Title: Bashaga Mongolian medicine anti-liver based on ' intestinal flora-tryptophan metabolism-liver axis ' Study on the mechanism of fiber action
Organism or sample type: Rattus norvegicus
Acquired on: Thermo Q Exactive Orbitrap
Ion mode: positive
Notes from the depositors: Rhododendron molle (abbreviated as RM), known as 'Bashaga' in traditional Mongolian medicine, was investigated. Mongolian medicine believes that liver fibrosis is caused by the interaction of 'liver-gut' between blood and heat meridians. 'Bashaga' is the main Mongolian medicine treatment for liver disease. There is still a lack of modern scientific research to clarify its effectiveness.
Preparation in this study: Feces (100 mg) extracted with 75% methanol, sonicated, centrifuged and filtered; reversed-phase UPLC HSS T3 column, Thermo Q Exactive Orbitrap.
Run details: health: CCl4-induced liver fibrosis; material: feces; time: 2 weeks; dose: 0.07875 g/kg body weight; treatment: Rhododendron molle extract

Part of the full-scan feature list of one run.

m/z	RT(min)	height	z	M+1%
143.086	5.66	5.0e5	-	-
243.174	5.66	4.7e5	-	-
241.195	5.66	4.4e5	-	-
273.221	5.66	4.0e5	-	-
185.023	5.66	2.8e5	-	-
263.237	5.70	1.6e6	-	-
299.258	5.70	1.1e6	-	-
190.979	5.70	9.0e5	-	-
394.262	5.70	8.8e5	-	-
339.251	5.70	5.7e5	-	-
487.238	5.70	5.4e5	-	-
435.347	5.70	5.1e5	-	-
117.070	5.70	4.1e5	-	-
143.997	5.70	4.0e5	-	-
153.091	5.70	3.8e5	-	-
155.107	5.70	3.6e5	-	-
112.979	5.70	3.5e5	-	-
515.298	5.70	3.1e5	-	-
158.154	5.73	2.2e6	-	-
617.331	5.73	1.4e6	-	-
351.214	5.73	9.3e5	-	-
311.221	5.73	7.7e5	-	-
151.035	5.73	7.3e5	-	-
496.362	5.73	4.2e5	-	-
495.308	5.73	3.8e5	-	-
329.232	5.73	3.7e5	-	-
464.320	5.73	2.6e5	-	-
296.230	5.73	2.3e5	-	-
182.948	5.73	2.3e5	-	-
177.164	5.77	2.1e6	1	16
328.284	5.77	5.7e5	-	-
443.352	5.80	2.2e6	1	33
318.159	5.80	2.0e6	2	33
635.316	5.80	1.5e6	1	52
432.310	5.80	1.4e6	-	-
651.283	5.80	1.2e6	-	-
305.186	5.80	1.0e6	1	21
309.242	5.80	4.5e5	-	-
658.327	5.80	4.1e5	-	-
120.081	5.80	3.2e5	-	-
427.284	5.80	3.0e5	-	-
435.325	5.80	2.6e5	-	-
150.027	5.80	2.6e5	-	-
330.300	5.84	1.5e6	-	-
488.373	5.84	1.3e6	1	39
239.143	5.84	1.3e6	-	-
470.363	5.84	1.2e6	-	-
225.148	5.84	1.2e6	-	-
445.331	5.84	9.8e5	-	-
263.200	5.84	6.1e5	-	-
653.284	5.84	5.6e5	-	-
111.541	5.84	5.5e5	-	-
593.332	5.84	5.5e5	-	-
405.263	5.84	3.4e5	-	-
463.288	5.84	3.2e5	-	-
411.271	5.84	2.5e5	-	-
171.035	5.84	2.5e5	-	-
463.305	5.84	2.2e5	-	-
558.385	5.87	2.3e6	1	24
522.358	5.87	1.1e6	1	53
252.269	5.87	9.5e5	-	-
281.211	5.87	7.8e5	-	-
401.338	5.87	7.6e5	-	-
114.017	5.87	5.9e5	-	-
417.336	5.87	5.9e5	-	-
746.416	5.87	5.9e5	1	41
317.680	5.87	5.7e5	-	-
505.351	5.87	5.6e5	-	-
470.276	5.87	5.3e5	-	-
563.338	5.87	4.9e5	-	-
265.151	5.87	4.8e5	-	-
751.371	5.87	4.5e5	-	-
111.522	5.87	4.5e5	-	-
104.031	5.87	4.2e5	-	-
339.214	5.87	3.6e5	-	-
663.282	5.87	3.0e5	-	-
245.154	5.87	2.5e5	-	-
231.174	5.87	2.3e5	-	-
307.227	5.87	2.1e5	-	-
217.159	5.87	1.7e5	-	-
130.967	5.87	1.6e5	-	-
327.268	5.91	1.7e6	-	-
258.279	5.91	1.6e6	-	-
437.305	5.91	1.4e6	1	25
276.659	5.91	9.3e5	2	28
248.157	5.91	4.0e5	-	-
171.993	5.91	3.1e5	-	-
321.242	5.91	2.6e5	-	-
603.364	5.91	2.4e5	-	-
158.003	5.91	2.3e5	-	-
220.154	5.91	2.1e5	-	-
442.302	5.91	1.8e5	-	-
401.268	5.91	1.6e5	-	-
441.284	5.91	1.6e5	-	-
483.310	5.95	2.4e6	1	39
351.337	5.95	1.3e6	-	-
331.677	5.95	7.8e5	-	-
315.232	5.95	6.3e5	-	-
410.258	5.95	5.7e5	-	-
309.206	5.95	4.2e5	-	-
262.144	5.95	3.6e5	-	-
349.237	5.95	2.9e5	-	-
264.132	5.95	2.8e5	-	-
302.186	5.95	2.6e5	-	-
423.289	5.95	2.1e5	-	-
396.311	5.98	1.8e6	-	-
277.180	5.98	1.2e6	-	-
244.638	5.98	9.6e5	-	-
470.260	5.98	8.3e5	-	-
235.632	5.98	8.1e5	-	-
475.251	5.98	6.9e5	-	-
414.298	5.98	6.2e5	-	-
104.507	5.98	3.7e5	-	-
285.646	5.98	3.5e5	-	-
537.340	5.98	2.7e5	-	-
391.250	5.98	2.0e5	-	-
142.976	5.98	1.8e5	-	-
124.039	5.98	1.7e5	-	-
519.331	5.98	1.7e5	-	-
372.311	6.02	2.0e6	1	32
284.331	6.02	1.7e6	1	14
556.363	6.02	1.2e6	-	-
356.295	6.02	9.6e5	-	-
107.086	6.02	9.4e5	-	-
316.321	6.02	9.3e5	-	-
247.140	6.02	5.7e5	-	-
388.306	6.02	4.4e5	-	-
132.081	6.02	3.7e5	-	-
196.017	6.02	2.6e5	-	-
143.981	6.02	1.9e5	-	-
337.252	6.05	1.9e6	1	34
226.123	6.05	1.4e6	-	-
102.536	6.05	1.3e6	-	-
439.356	6.05	8.8e5	1	32
369.347	6.05	8.6e5	-	-
484.363	6.05	4.1e5	-	-
240.268	6.05	3.4e5	-	-
660.452	6.05	2.8e5	-	-
372.261	6.05	2.4e5	-	-
487.341	6.09	2.5e6	-	-
389.268	6.09	2.4e6	1	24
469.331	6.09	2.3e6	1	46
572.364	6.09	1.4e6	1	32
582.342	6.09	1.2e6	-	-
431.316	6.09	1.1e6	1	28
261.221	6.09	1.0e6	-	-
722.603	6.09	1.0e6	-	-
399.326	6.09	8.0e5	1	32
451.320	6.09	6.4e5	1	31
103.508	6.09	6.2e5	-	-
254.284	6.09	6.1e5	-	-
577.318	6.09	5.2e5	-	-
200.227	6.09	4.4e5	-	-
421.344	6.09	3.5e5	-	-
427.355	6.09	3.3e5	-	-
102.533	6.09	3.2e5	-	-
110.522	6.09	3.1e5	-	-
301.252	6.09	3.0e5	-	-
172.170	6.09	2.6e5	-	-
459.261	6.09	2.4e5	-	-
116.015	6.09	2.3e5	-	-
121.958	6.09	2.0e5	-	-
199.988	6.09	1.9e5	-	-
111.985	6.09	1.9e5	-	-
195.994	6.09	1.6e5	-	-
268.263	6.13	2.0e6	-	-
353.316	6.13	1.8e6	-	-
272.295	6.13	1.3e6	-	-
406.343	6.13	1.3e6	-	-
422.310	6.13	1.2e6	-	-
156.120	6.13	1.0e6	-	-
382.243	6.13	9.9e5	-	-
329.247	6.13	7.0e5	-	-
437.341	6.13	4.0e5	-	-
171.985	6.13	3.5e5	-	-
554.431	6.13	3.1e5	-	-
278.196	6.13	2.1e5	-	-
243.211	6.16	2.2e6	1	19
369.278	6.16	1.6e6	1	32
229.195	6.16	1.1e6	-	-
492.353	6.16	1.1e6	-	-
397.311	6.16	8.8e5	-	-
195.138	6.16	7.6e5	-	-
513.300	6.16	6.9e5	-	-
181.122	6.16	5.7e5	-	-
415.283	6.16	5.2e5	-	-
322.261	6.16	4.7e5	-	-
461.273	6.16	4.1e5	-	-
255.211	6.16	3.6e5	-	-
513.319	6.16	3.4e5	-	-
241.195	6.16	2.3e5	-	-
179.143	6.16	2.1e5	-	-
311.698	6.20	2.1e6	2	42
484.275	6.20	2.0e6	-	-
415.321	6.20	1.9e6	1	24
175.148	6.20	1.5e6	1	16
304.300	6.20	1.0e6	-	-
231.174	6.20	7.9e5	-	-
489.230	6.20	7.3e5	-	-
217.195	6.20	4.5e5	-	-
329.268	6.20	3.1e5	-	-
263.082	6.20	3.0e5	-	-
259.656	6.20	2.7e5	-	-
375.251	6.20	2.2e5	-	-
459.347	6.23	2.3e6	1	35
189.164	6.23	1.9e6	-	-
311.258	6.23	1.4e6	1	17
441.372	6.23	1.3e6	-	-
147.117	6.23	1.3e6	-	-
426.405	6.23	1.3e6	-	-
310.690	6.23	1.2e6	-	-
317.247	6.23	1.1e6	-	-
405.315	6.23	1.0e6	-	-
261.185	6.23	9.9e5	-	-
133.101	6.23	9.5e5	-	-
201.164	6.23	8.7e5	-	-
203.180	6.23	8.5e5	-	-
237.112	6.23	8.1e5	-	-
318.687	6.23	8.0e5	-	-
173.133	6.23	7.9e5	-	-
193.159	6.23	7.9e5	-	-
249.185	6.23	7.8e5	-	-
423.362	6.23	7.5e5	-	-
285.242	6.23	6.6e5	-	-
207.174	6.23	6.2e5	-	-
293.175	6.23	6.0e5	-	-
265.180	6.23	5.8e5	-	-
466.818	6.23	5.1e5	2	72
191.179	6.23	4.9e5	-	-
199.148	6.23	4.9e5	-	-
293.248	6.23	4.8e5	-	-
642.369	6.23	4.4e5	-	-
201.993	6.23	3.6e5	-	-
213.164	6.23	3.3e5	-	-
235.206	6.23	3.2e5	-	-
317.268	6.23	3.2e5	-	-
245.226	6.23	3.1e5	-	-
447.309	6.23	3.1e5	-	-
217.159	6.23	3.1e5	-	-
517.315	6.23	3.0e5	-	-
259.206	6.23	2.9e5	-	-
172.956	6.23	2.9e5	-	-
539.357	6.23	2.9e5	-	-
317.210	6.23	2.8e5	-	-
185.133	6.23	2.8e5	-	-
191.143	6.23	2.3e5	-	-
447.347	6.23	2.3e5	-	-
237.149	6.23	2.3e5	-	-
521.347	6.23	2.0e5	-	-
271.206	6.23	1.8e5	-	-
248.148	6.27	2.5e6	2	30
647.509	6.27	2.3e6	1	36
299.258	6.27	2.1e6	1	18
321.258	6.27	1.8e6	-	-
369.261	6.27	1.7e6	1	24
333.167	6.27	1.5e6	-	-
215.179	6.27	1.4e6	1	15
823.539	6.27	1.4e6	1	61
135.117	6.27	1.3e6	-	-
161.133	6.27	1.3e6	-	-
247.169	6.27	1.2e6	-	-
263.237	6.27	1.1e6	-	-
257.154	6.27	1.0e6	-	-
518.279	6.27	9.6e5	-	-
716.369	6.27	9.3e5	1	24
277.667	6.27	9.0e5	-	-
219.174	6.27	9.0e5	-	-
524.371	6.27	8.8e5	-	-
411.326	6.27	8.4e5	1	39
121.101	6.27	8.2e5	-	-
395.331	6.27	8.0e5	-	-
209.117	6.27	7.7e5	-	-
255.123	6.27	7.6e5	-	-
466.335	6.27	7.6e5	-	-
531.273	6.27	7.6e5	-	-
281.247	6.27	7.4e5	-	-
488.246	6.27	7.3e5	-	-
223.169	6.27	7.3e5	-	-
429.336	6.27	7.2e5	-	-
245.154	6.27	6.8e5	-	-
187.148	6.27	6.8e5	-	-
163.148	6.27	6.5e5	-	-
209.154	6.27	6.4e5	-	-
497.323	6.27	6.4e5	-	-
149.133	6.27	6.4e5	-	-
489.320	6.27	6.4e5	-	-
685.458	6.27	6.3e5	-	-
377.320	6.27	6.3e5	-	-
207.138	6.27	6.0e5	-	-
490.247	6.27	5.6e5	-	-
721.324	6.27	5.3e5	-	-
263.201	6.27	5.0e5	-	-
237.185	6.27	5.0e5	-	-
243.174	6.27	4.7e5	-	-
804.459	6.27	4.5e5	-	-
449.326	6.27	4.4e5	-	-
531.330	6.27	4.2e5	-	-
519.366	6.27	4.0e5	-	-
205.159	6.27	3.8e5	-	-
227.635	6.27	3.8e5	-	-
393.315	6.27	3.8e5	-	-
554.281	6.27	3.8e5	-	-
535.324	6.27	3.6e5	-	-
839.510	6.27	3.5e5	-	-
561.340	6.27	3.3e5	-	-
529.272	6.27	3.3e5	-	-
472.274	6.27	3.2e5	-	-
563.355	6.27	3.2e5	-	-
229.159	6.27	2.9e5	-	-
527.334	6.27	2.8e5	-	-
503.336	6.27	2.7e5	-	-
143.086	6.27	2.5e5	-	-
397.346	6.27	2.3e5	-	-
303.232	6.27	2.0e5	-	-
251.201	6.27	1.9e5	-	-
222.157	6.27	1.8e5	-	-
486.328	6.27	1.8e5	-	-
533.309	6.27	1.6e5	-	-
453.336	6.30	1.4e6	1	47
471.347	6.30	1.1e6	-	-
532.368	6.30	8.3e5	-	-
401.232	6.30	6.4e5	-	-
441.225	6.30	6.2e5	-	-
266.159	6.30	5.2e5	-	-
393.298	6.30	3.9e5	-	-
530.432	6.30	3.5e5	-	-
535.269	6.30	2.8e5	-	-
461.363	6.30	2.4e5	-	-
229.272	6.30	2.0e5	-	-
379.247	6.30	1.9e5	-	-
125.038	6.30	1.9e5	-	-
306.191	6.30	1.8e5	-	-
266.284	6.34	1.8e6	-	-
398.326	6.34	1.7e6	-	-
335.258	6.34	1.6e6	-	-
296.295	6.34	1.3e6	1	23
344.316	6.34	6.2e5	-	-
435.323	6.34	5.8e5	-	-
307.227	6.34	4.8e5	-	-
365.230	6.34	3.3e5	-	-
208.039	6.34	2.3e5	-	-
449.336	6.38	1.7e6	1	26
314.305	6.38	1.6e6	-	-
427.353	6.38	1.4e6	-	-
386.326	6.38	9.0e5	1	28
598.337	6.38	6.7e5	-	-
325.252	6.38	5.4e5	-	-
528.317	6.38	4.4e5	-	-
573.317	6.38	3.9e5	-	-
115.016	6.38	3.4e5	-	-
172.206	6.38	2.4e5	-	-
196.017	6.38	2.1e5	-	-
153.011	6.38	1.9e5	-	-
309.206	6.38	1.6e5	-	-
454.293	6.41	2.3e6	-	-
267.654	6.41	2.2e6	2	29
256.146	6.41	2.1e6	2	25
691.572	6.41	1.9e6	-	-
468.308	6.41	1.9e6	-	-
265.151	6.41	1.3e6	2	34
239.152	6.41	1.2e6	2	48
327.268	6.41	9.9e5	-	-
276.659	6.41	9.8e5	2	38
488.231	6.41	8.5e5	-	-
379.332	6.41	7.2e5	-	-
421.318	6.41	7.0e5	-	-
486.230	6.41	6.9e5	-	-
390.358	6.41	5.8e5	-	-
164.067	6.41	5.8e5	-	-
228.120	6.41	4.9e5	-	-
575.489	6.41	4.5e5	-	-
370.295	6.41	3.8e5	-	-
289.180	6.41	3.5e5	-	-
319.227	6.41	2.6e5	-	-
220.154	6.41	2.5e5	-	-
305.247	6.41	2.4e5	-	-
165.091	6.41	2.1e5	-	-
447.272	6.41	2.1e5	-	-
325.237	6.41	1.9e5	-	-
136.022	6.41	1.9e5	-	-
582.342	6.45	1.1e6	-	-
353.247	6.45	4.0e5	-	-
111.519	6.45	2.0e5	-	-
323.222	6.48	2.4e6	1	17
616.426	6.48	9.9e5	1	36
346.332	6.48	8.2e5	-	-
527.385	6.48	7.9e5	-	-
162.055	6.48	7.7e5	-	-
146.060	6.48	7.6e5	-	-
305.211	6.48	7.1e5	-	-
208.060	6.48	5.8e5	-	-
620.320	6.48	3.2e5	-	-
190.050	6.48	2.5e5	-	-
457.255	6.48	2.1e5	-	-
421.347	6.48	1.9e5	-	-
139.018	6.52	1.8e6	-	-
330.337	6.52	1.6e6	-	-
452.421	6.52	1.5e6	1	36
432.238	6.52	7.3e5	-	-
401.305	6.52	2.9e5	-	-
